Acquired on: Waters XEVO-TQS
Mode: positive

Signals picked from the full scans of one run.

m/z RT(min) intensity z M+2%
326.950 9.69 1.6e7 - -
326.438 9.69 1.6e7 - -
329.062 9.69 1.4e7 - -
326.886 9.71 1.9e7 - -
326.758 9.71 1.9e7 - -
326.566 9.71 1.8e7 - -
328.742 9.71 1.7e7 - -
328.998 9.71 1.7e7 - -
328.870 9.71 1.7e7 - -
328.678 9.71 1.7e7 - -
328.934 9.71 1.6e7 - -
328.806 9.71 1.6e7 - -
327.078 9.71 1.6e7 - -
328.614 9.71 1.5e7 - -
326.630 9.71 1.5e7 - -
326.822 9.71 1.5e7 - -
327.014 9.71 1.5e7 - -
328.486 9.71 1.4e7 - -
326.502 9.72 1.4e7 - -
